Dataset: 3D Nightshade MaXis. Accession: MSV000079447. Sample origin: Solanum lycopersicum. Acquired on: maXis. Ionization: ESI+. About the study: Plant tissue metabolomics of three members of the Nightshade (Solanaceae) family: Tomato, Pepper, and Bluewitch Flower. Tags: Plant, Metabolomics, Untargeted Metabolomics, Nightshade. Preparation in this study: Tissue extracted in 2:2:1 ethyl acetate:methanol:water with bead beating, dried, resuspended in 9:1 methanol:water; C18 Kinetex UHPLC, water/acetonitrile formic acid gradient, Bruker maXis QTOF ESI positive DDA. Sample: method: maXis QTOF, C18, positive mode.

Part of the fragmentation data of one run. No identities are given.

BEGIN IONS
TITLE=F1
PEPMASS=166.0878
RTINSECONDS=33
103.056 454
104.059 53
120.083 999
121.085 201
END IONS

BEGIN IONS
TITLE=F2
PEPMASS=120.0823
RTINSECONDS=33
91.055 62
102.046 53
103.055 999
104.059 190
120.081 453
END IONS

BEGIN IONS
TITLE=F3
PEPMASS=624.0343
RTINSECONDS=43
393.968 38
413.979 47
455.984 44
475.992 45
477.986 53
540.004 157
558.015 54
622.030 999
END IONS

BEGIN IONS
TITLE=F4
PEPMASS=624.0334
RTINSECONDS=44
331.954 35
393.971 42
415.971 33
475.994 43
477.990 65
540.004 148
558.017 54
622.029 999
END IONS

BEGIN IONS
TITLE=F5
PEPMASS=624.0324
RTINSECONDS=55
393.967 37
455.987 32
475.993 50
477.989 60
540.004 165
558.015 48
622.029 999
END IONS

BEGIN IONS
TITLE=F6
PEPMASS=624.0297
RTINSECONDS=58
331.953 32
393.969 44
455.985 39
475.993 32
477.986 61
540.003 169
558.018 51
622.029 999
624.034 35
END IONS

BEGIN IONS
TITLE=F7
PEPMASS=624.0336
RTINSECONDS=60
289.943 34
393.969 45
455.987 40
475.994 60
477.990 57
540.005 166
558.014 52
622.029 999
624.034 34
END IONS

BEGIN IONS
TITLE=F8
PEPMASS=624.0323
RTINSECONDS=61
393.967 36
415.974 30
455.985 35
475.990 36
477.988 56
540.005 133
558.016 54
622.029 999
624.030 39
END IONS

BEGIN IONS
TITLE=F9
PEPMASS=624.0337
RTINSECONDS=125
331.949 37
393.969 30
475.994 61
477.988 91
540.006 140
558.017 61
622.029 999
624.032 34
END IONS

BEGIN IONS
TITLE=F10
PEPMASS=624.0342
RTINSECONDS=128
393.968 36
455.986 36
475.992 48
477.987 70
540.005 162
558.020 54
622.029 999
END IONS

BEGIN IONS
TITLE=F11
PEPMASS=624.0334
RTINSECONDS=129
289.939 32
393.970 61
455.987 34
475.990 44
477.989 65
540.004 180
541.008 32
558.014 57
622.028 999
624.031 37
END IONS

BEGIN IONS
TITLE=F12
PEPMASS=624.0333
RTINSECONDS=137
331.950 31
393.969 49
415.972 47
455.984 34
475.989 42
477.988 60
540.005 189
558.015 66
622.029 999
END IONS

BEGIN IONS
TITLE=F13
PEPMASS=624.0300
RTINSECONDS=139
393.971 55
415.970 34
455.988 44
475.991 39
477.987 49
540.005 137
558.015 53
622.029 999
624.031 36
END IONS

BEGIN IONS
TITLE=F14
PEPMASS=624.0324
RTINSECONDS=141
289.939 45
393.968 41
455.987 43
475.993 46
477.985 79
540.006 180
558.013 39
622.029 999
END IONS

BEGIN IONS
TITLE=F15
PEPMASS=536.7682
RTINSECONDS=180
112.076 80
127.038 42
133.048 45
145.050 63
161.132 64
163.060 35
255.209 33
414.333 101
457.205 267
457.705 132
458.203 35
527.762 999
528.264 519
528.764 213
529.264 43
536.769 48
END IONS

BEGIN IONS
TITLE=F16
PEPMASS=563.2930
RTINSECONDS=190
97.031 81
115.039 45
121.063 92
145.049 74
147.081 35
147.115 34
161.096 36
161.133 102
163.060 55
223.063 36
241.071 33
255.209 55
273.222 65
412.319 35
430.330 72
431.339 39
457.204 527
457.708 133
458.205 40
469.739 41
479.133 46
490.355 156
491.357 48
512.241 147
512.741 61
517.747 36
518.750 36
526.755 378
527.255 275
527.760 117
535.762 999
536.262 567
536.764 144
537.262 38
556.767 131
557.264 48
END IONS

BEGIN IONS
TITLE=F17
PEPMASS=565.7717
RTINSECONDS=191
115.041 42
121.065 129
122.068 38
133.050 31
135.080 51
145.050 97
161.096 63
161.132 127
163.059 46
165.091 53
179.105 33
255.210 75
412.325 31
430.332 87
457.204 520
457.706 301
458.203 42
479.135 45
490.348 111
491.360 47
512.242 125
512.743 83
517.749 50
518.242 44
526.753 434
527.255 272
527.758 104
535.760 999
536.261 712
536.761 289
537.260 67
545.350 37
556.767 115
557.268 66
557.772 35
565.770 231
END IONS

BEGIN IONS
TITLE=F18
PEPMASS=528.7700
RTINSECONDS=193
145.051 52
255.210 59
416.353 141
457.203 113
519.759 114
520.256 55
520.753 67
528.770 999
END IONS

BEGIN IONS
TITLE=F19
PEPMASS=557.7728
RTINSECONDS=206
145.050 33
149.096 89
161.132 61
163.111 39
255.210 41
414.335 34
457.205 460
457.707 246
458.208 72
474.355 36
513.249 66
518.757 74
519.253 104
519.752 47
527.765 999
528.265 510
528.766 189
529.267 57
548.766 47
557.775 193
END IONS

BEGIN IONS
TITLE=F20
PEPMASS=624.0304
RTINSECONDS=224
393.966 35
413.973 30
455.987 41
475.995 46
477.989 52
540.003 187
558.016 58
622.029 999
624.027 32
END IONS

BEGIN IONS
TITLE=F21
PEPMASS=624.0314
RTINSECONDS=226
393.971 48
413.974 30
475.992 47
477.988 83
540.005 181
558.012 58
622.029 999
END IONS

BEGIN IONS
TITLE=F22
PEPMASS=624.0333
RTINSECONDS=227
393.969 47
415.971 50
455.984 34
475.994 43
477.988 84
540.004 180
558.017 73
622.029 999
624.030 33
END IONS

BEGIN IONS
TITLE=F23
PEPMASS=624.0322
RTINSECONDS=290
351.956 37
393.968 49
413.979 33
415.974 41
455.983 44
477.992 45
540.005 211
558.019 82
622.029 999
624.029 41
END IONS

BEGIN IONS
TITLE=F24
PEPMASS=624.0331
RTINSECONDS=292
331.952 35
393.972 42
455.986 33
475.991 45
477.988 70
540.005 102
558.016 57
622.030 999
END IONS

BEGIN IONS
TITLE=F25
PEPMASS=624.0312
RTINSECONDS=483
289.943 31
393.972 59
413.981 47
455.986 58
475.993 40
477.988 107
540.005 174
541.007 32
558.013 56
622.030 999
END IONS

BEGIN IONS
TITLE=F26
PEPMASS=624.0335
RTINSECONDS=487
393.967 59
413.975 40
415.967 38
455.985 40
475.994 42
477.988 71
540.006 141
558.015 83
622.030 999
624.031 39
END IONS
